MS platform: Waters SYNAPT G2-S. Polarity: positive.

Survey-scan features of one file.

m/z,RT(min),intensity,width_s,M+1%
859.717,10.51,3.6e2,29,-
484.253,10.51,3.5e2,7,-
904.692,10.53,3.0e3,5,57
958.702,10.53,2.6e3,7,39
860.666,10.55,3.4e3,4,49
686.200,10.55,9.7e2,12,-
666.636,10.55,6.2e2,7,49
1002.723,10.55,6.0e2,9,-
691.493,10.55,4.1e2,10,-
816.641,10.57,3.6e3,4,47
542.564,10.57,7.3e2,5,-
959.701,10.57,7.2e2,10,76
481.474,10.57,5.4e2,6,-
789.632,10.57,5.2e2,4,-
864.673,10.57,3.6e2,25,-
447.403,10.58,1.1e3,5,-
914.676,10.60,3.6e3,9,49
772.613,10.60,3.3e3,4,-
700.571,10.60,4.6e2,13,-
908.705,10.60,4.0e2,9,-
728.588,10.62,2.5e3,4,-
684.203,10.62,1.8e3,14,67
811.755,10.62,4.3e2,27,-
173.079,10.62,3.6e2,39,-
870.650,10.63,6.1e3,9,51
935.605,10.63,4.5e2,9,-
687.200,10.63,4.1e2,11,-
684.564,10.65,1.6e3,3,-
891.578,10.65,7.0e2,10,69
898.777,10.65,4.8e2,7,-
402.357,10.65,4.0e2,36,-
658.512,10.65,3.6e2,18,-
640.533,10.67,2.0e3,6,-
847.551,10.67,1.0e3,11,59
596.508,10.69,1.2e3,3,-
742.616,10.69,6.0e2,16,-
810.746,10.69,4.7e2,19,-
505.187,10.69,4.4e2,7,-
831.579,10.69,4.2e2,12,-
488.394,10.70,6.8e3,4,26
784.602,10.70,9.0e2,10,-
911.666,10.70,3.4e2,8,-
635.487,10.72,2.2e3,11,94
758.220,10.72,8.5e2,31,-
726.538,10.72,5.6e2,11,-
864.584,10.72,5.4e2,5,38
284.333,10.72,4.4e2,7,-
911.653,10.72,4.2e2,7,-
686.204,10.72,4.0e2,7,-
803.526,10.74,1.2e3,8,41
447.404,10.74,9.5e2,7,-
845.685,10.74,5.8e2,12,-
814.590,10.74,4.4e2,28,-
787.548,10.74,3.7e2,13,-
790.588,10.74,3.5e2,35,-
759.499,10.75,1.5e3,5,49
537.354,10.75,1.4e3,73,-
845.698,10.75,6.4e2,35,-
726.528,10.75,5.6e2,9,-
516.424,10.75,5.5e2,15,-
743.520,10.75,5.5e2,11,55
822.758,10.75,4.3e2,10,-
902.815,10.75,4.3e2,10,-
788.556,10.75,3.6e2,8,-
864.600,10.75,3.5e2,10,-
610.184,10.78,4.0e3,8,56
227.201,10.78,1.2e3,27,-
471.286,10.78,9.6e2,6,-
429.239,10.78,9.3e2,13,-
455.348,10.78,8.9e2,6,-
455.313,10.78,8.7e2,12,-
796.737,10.78,7.4e2,15,-
544.456,10.78,6.8e2,8,-
817.662,10.78,6.8e2,17,-
794.719,10.78,6.4e2,25,-
859.717,10.78,6.1e2,10,-
803.652,10.78,5.8e2,11,-
851.790,10.78,4.9e2,17,-
577.441,10.78,4.6e2,11,-
782.718,10.78,4.5e2,12,55
844.681,10.78,3.7e2,10,-
792.664,10.78,3.7e2,22,-
815.708,10.78,3.5e2,41,-
808.747,10.78,3.4e2,9,-
759.222,10.80,7.6e2,15,-
717.507,10.80,3.5e2,16,-
715.474,10.82,2.0e3,9,40
759.500,10.82,2.0e3,5,37
699.502,10.82,1.1e3,10,65
489.289,10.82,5.5e2,10,-
645.462,10.82,4.9e2,8,-
804.523,10.82,3.9e2,7,-
722.551,10.82,3.8e2,8,-
506.317,10.83,6.8e2,117,-
720.531,10.83,5.9e2,4,-
964.769,10.83,5.1e2,14,60
797.620,10.83,4.7e2,4,-
689.479,10.83,4.0e2,15,-
761.574,10.83,3.8e2,22,-
215.126,10.83,3.6e2,26,-
301.076,10.85,4.9e2,23,-
843.696,10.85,4.0e2,9,-
173.079,10.85,3.6e2,9,-
793.589,10.87,4.4e2,20,-
895.718,10.87,3.9e2,11,-
603.519,10.87,3.6e2,9,-
565.568,10.89,4.9e2,12,-
864.682,10.89,4.0e2,10,-
836.776,10.89,3.6e2,18,-
351.141,10.89,3.4e2,71,-
694.545,10.90,4.8e3,9,35
650.520,10.90,1.5e3,10,41
671.449,10.90,1.4e3,9,39
655.475,10.90,1.3e3,10,40
884.667,10.90,9.9e2,4,-
677.439,10.90,7.6e2,5,-
661.463,10.90,5.2e2,8,-
522.468,10.90,4.6e2,7,-
703.455,10.92,8.2e2,5,-
533.307,10.92,5.9e2,19,-
587.546,10.92,5.2e2,10,-
760.219,10.92,4.6e2,22,-
825.779,10.92,3.9e2,7,-
594.369,10.92,3.7e2,10,-
838.782,10.94,4.8e2,21,-
505.446,10.94,4.3e2,5,-
814.579,10.94,4.0e2,6,-
832.681,10.94,3.9e2,16,-
388.393,10.94,3.9e2,34,-
891.668,10.94,3.8e2,13,-
494.566,10.95,2.2e3,5,34
473.309,10.95,5.0e2,63,-
522.601,10.95,4.0e2,5,-
820.636,10.95,3.7e2,9,-
627.424,10.95,3.6e2,13,-
914.664,10.95,3.4e2,11,-
611.450,10.97,7.1e2,8,34
431.349,10.97,4.1e2,7,-
313.186,10.97,3.7e2,33,-
840.639,10.99,1.7e3,4,34
843.681,10.99,9.1e2,21,-
841.664,10.99,6.4e2,17,-
665.007,11.01,1.2e3,5,54
703.544,11.01,5.5e2,15,-
337.105,11.01,3.9e2,33,-
847.701,11.01,3.7e2,17,-
664.509,11.02,2.1e3,12,83
829.666,11.02,5.9e2,52,-
745.538,11.02,5.4e2,24,50
714.591,11.02,4.1e2,15,-
796.739,11.05,1.1e3,15,-
850.781,11.05,7.2e2,4,-
768.706,11.05,7.2e2,11,38
808.736,11.05,6.3e2,27,62
836.765,11.05,5.9e2,10,-
831.691,11.05,4.9e2,22,-
806.722,11.05,4.9e2,13,-
883.700,11.05,4.0e2,11,-
860.720,11.05,3.8e2,21,-
844.683,11.05,3.5e2,10,-
747.563,11.05,3.4e2,16,-
705.511,11.05,3.4e2,10,-
734.540,11.05,3.4e2,13,-
509.456,11.05,3.4e2,22,-
868.644,11.05,3.4e2,15,-
796.614,11.07,2.2e3,7,23
797.614,11.07,1.1e3,3,-
842.666,11.07,4.3e2,15,-
393.298,11.07,3.5e2,23,-
815.644,11.09,5.8e2,13,-
526.431,11.09,4.1e2,7,-
704.551,11.09,3.5e2,13,-
719.522,11.10,8.5e2,30,69
566.388,11.10,4.5e2,16,-
485.302,11.12,3.8e3,15,28
469.328,11.12,2.8e3,16,33
171.150,11.12,5.6e2,22,-
919.705,11.12,4.9e2,24,-
876.798,11.12,4.8e2,22,-
583.406,11.12,4.6e2,10,-
843.692,11.12,4.5e2,14,-
447.347,11.12,4.0e2,20,-
283.263,11.12,3.9e2,15,-
733.510,11.12,3.9e2,16,-
240.233,11.12,3.8e2,72,-
874.786,11.12,3.8e2,24,64
820.742,11.12,3.6e2,9,-
837.773,11.12,3.6e2,45,-
644.458,11.14,1.3e3,91,-
703.549,11.14,6.2e2,13,-
782.587,11.14,5.8e2,6,-
792.595,11.14,5.7e2,5,-
698.591,11.14,4.7e2,23,43
915.666,11.14,4.6e2,3,47
859.721,11.14,4.4e2,7,-
618.565,11.15,3.4e2,8,-
752.588,11.17,2.5e3,5,44
817.652,11.17,4.4e2,9,-
796.621,11.17,3.4e2,4,-
640.587,11.19,5.4e3,5,37
258.277,11.19,3.7e2,7,-
430.388,11.21,5.0e2,40,-
570.458,11.21,4.8e2,20,-
832.684,11.21,4.3e2,23,-
733.533,11.22,7.0e2,5,-
808.733,11.22,4.9e2,11,-
550.341,11.22,4.1e2,36,-
745.530,11.22,4.0e2,17,-
849.773,11.22,3.9e2,46,-
780.705,11.22,3.8e2,23,-
559.516,11.24,5.1e2,6,35
553.370,11.24,5.0e2,8,-
896.771,11.24,3.5e2,17,-
537.394,11.26,4.6e2,7,-
537.535,11.26,4.2e2,10,-
771.561,11.26,3.5e2,14,-
626.660,11.27,3.4e3,10,52
708.562,11.27,2.1e3,5,53
610.578,11.27,1.1e3,8,28
448.376,11.27,1.0e3,5,-
464.350,11.27,8.4e2,6,-
855.741,11.27,3.9e2,43,-
489.209,11.29,6.7e2,25,-
580.513,11.29,6.4e2,7,-
462.291,11.29,5.3e2,84,-
776.535,11.29,5.0e2,17,-
792.589,11.29,5.0e2,33,-
808.741,11.32,8.7e2,8,-
831.680,11.32,8.0e2,16,54
733.521,11.32,5.9e2,11,-
857.698,11.32,5.9e2,37,-
859.718,11.32,4.4e2,6,-
566.396,11.32,4.1e2,8,-
813.640,11.32,4.1e2,8,-
801.688,11.32,4.0e2,5,-
823.754,11.32,3.7e2,32,-
797.740,11.32,3.6e2,52,-
801.629,11.32,3.4e2,17,-
845.700,11.34,7.8e2,25,-
794.723,11.34,5.4e2,30,-
605.475,11.34,4.0e2,16,-
700.572,11.34,3.9e2,5,-
844.686,11.34,3.9e2,8,-
827.711,11.34,3.9e2,11,-
873.718,11.34,3.5e2,9,-
351.142,11.34,3.4e2,59,-
593.418,11.35,6.4e3,8,32
577.444,11.35,3.3e3,9,33
572.489,11.35,2.7e3,7,34
705.506,11.35,7.9e2,20,47
691.489,11.35,5.8e2,15,46
675.517,11.35,4.6e2,8,-
842.708,11.35,3.5e2,10,-
693.530,11.37,1.9e3,12,87
383.316,11.37,1.7e3,8,-
621.450,11.37,8.3e2,12,37
666.604,11.37,7.7e2,12,40
852.796,11.37,4.3e2,13,-
668.617,11.37,3.9e2,25,-
692.618,11.37,3.8e2,13,-
902.818,11.37,3.8e2,10,46
761.569,11.37,3.4e2,19,-
664.536,11.39,1.9e3,4,30
445.264,11.39,8.4e2,22,-
859.705,11.39,5.6e2,6,42
855.687,11.41,4.4e2,23,74
680.479,11.42,7.5e2,8,-
772.528,11.42,5.5e2,12,-
841.671,11.42,4.3e2,16,78
551.330,11.42,4.2e2,8,-
621.362,11.42,4.1e2,46,-
667.564,11.42,3.9e2,6,-
469.329,11.44,2.8e3,4,-
721.505,11.44,1.1e3,6,52
688.484,11.44,1.0e3,71,-
607.391,11.44,9.9e2,7,55
505.183,11.44,9.3e2,22,-
814.579,11.44,8.1e2,19,42
495.267,11.44,5.3e2,7,-
684.576,11.44,5.0e2,13,-
402.359,11.44,4.2e2,9,-
833.691,11.44,3.8e2,14,-
770.556,11.44,3.6e2,40,-
721.513,11.46,6.0e2,16,-
820.632,11.46,4.8e2,24,-
811.757,11.46,4.8e2,6,-
689.532,11.46,4.4e2,20,-
700.577,11.46,4.0e2,6,-
708.509,11.46,3.6e2,7,-
780.701,11.46,3.5e2,14,-
738.576,11.47,4.9e2,13,-
439.195,11.47,4.6e2,41,-
577.335,11.49,5.4e2,38,-
681.486,11.49,4.3e2,11,-
921.723,11.49,3.8e2,12,-
908.695,11.49,3.5e2,9,-
620.510,11.51,7.0e2,4,-
508.583,11.51,4.4e2,5,-
173.079,11.51,3.5e2,17,-
732.510,11.53,9.6e2,24,26
822.764,11.53,3.8e2,9,-
791.583,11.54,6.8e2,7,-
871.707,11.54,5.6e2,13,-
539.379,11.54,5.4e2,43,-
395.168,11.54,5.3e2,42,-
171.151,11.54,4.4e2,12,-
594.371,11.54,3.5e2,49,-
922.742,11.54,3.4e2,6,-
570.598,11.56,2.7e3,7,48
764.559,11.56,1.4e3,16,50
719.527,11.56,5.6e2,8,-
827.644,11.56,4.9e2,33,-
706.516,11.56,4.2e2,20,-
790.587,11.56,3.9e2,12,-
569.365,11.59,1.4e3,5,37
413.265,11.59,1.2e3,6,-
810.755,11.59,1.1e3,8,-
871.716,11.59,7.2e2,41,-
829.664,11.59,6.9e2,10,-
822.755,11.59,6.7e2,37,71
876.801,11.59,6.1e2,39,52
734.539,11.59,5.6e2,10,-
269.100,11.59,5.5e2,40,-
483.345,11.59,4.6e2,14,-
844.681,11.59,4.2e2,8,-
830.677,11.59,4.1e2,34,-
834.755,11.59,3.8e2,58,81
801.638,11.59,3.7e2,15,-
816.661,11.59,3.4e2,16,-
689.487,11.61,6.6e2,9,-
826.624,11.61,6.6e2,46,-
789.635,11.61,6.0e2,14,-
445.260,11.61,5.3e2,10,-
782.721,11.61,5.0e2,6,52
705.517,11.61,3.6e2,6,-
782.589,11.61,3.4e2,15,-
813.634,11.61,3.4e2,22,-
250.179,11.61,3.4e2,10,-
790.576,11.62,8.4e2,21,-
870.739,11.62,5.0e2,9,38
601.435,11.62,4.6e2,26,-
841.654,11.62,4.1e2,13,-
848.778,11.64,5.4e2,15,60
921.734,11.64,4.7e2,26,-
462.393,11.64,4.3e2,5,-
327.253,11.66,5.6e3,4,21
1019.772,11.66,5.3e3,4,68
1035.746,11.66,3.2e3,4,80
677.478,11.66,3.8e2,8,-
816.591,11.67,1.3e3,12,-
732.517,11.67,7.2e2,11,-
783.606,11.67,3.6e2,22,-
388.393,11.67,3.5e2,23,-
733.534,11.69,4.7e2,18,-
923.744,11.69,3.5e2,63,-
920.727,11.71,5.4e2,23,-
556.442,11.71,4.0e2,26,-
832.685,11.73,5.7e2,36,55
495.354,11.73,4.5e2,11,-
789.627,11.73,4.2e2,7,-
871.728,11.73,3.7e2,13,-
722.550,11.74,1.5e3,14,61
747.553,11.74,5.4e2,14,61
859.708,11.74,5.2e2,7,-
908.705,11.74,3.9e2,43,-
817.596,11.76,6.6e2,21,-
269.100,11.76,5.4e2,87,-
790.590,11.76,4.4e2,8,-
897.733,11.78,5.0e2,35,-
920.744,11.78,5.0e2,22,-
833.237,11.78,4.5e2,24,-
693.531,11.78,4.0e2,23,-
695.490,11.78,4.0e2,13,-
723.051,11.79,1.1e3,11,-
654.606,11.79,6.8e2,6,-
820.618,11.79,5.2e2,36,-
815.664,11.79,5.2e2,20,-
891.672,11.79,3.7e2,18,-
793.596,11.79,3.4e2,28,-
577.449,11.81,4.7e2,13,-
950.717,11.81,4.2e2,13,80
495.349,11.83,5.1e2,9,-
874.783,11.83,4.6e2,18,-
823.750,11.83,3.7e2,21,-
845.696,11.86,1.3e3,9,37
824.769,11.86,1.1e3,43,63
810.754,11.86,9.0e2,42,-
817.666,11.86,7.9e2,20,-
869.699,11.86,7.1e2,23,-
351.017,11.86,6.6e2,35,-
906.685,11.86,6.2e2,17,-
820.737,11.86,5.9e2,26,-
838.784,11.86,5.8e2,20,-
908.697,11.86,5.7e2,8,40
829.726,11.86,4.8e2,12,-
748.554,11.86,4.7e2,8,-
841.728,11.86,4.5e2,9,-
851.789,11.86,4.5e2,25,-
801.643,11.86,4.4e2,16,-
921.746,11.86,4.2e2,10,-
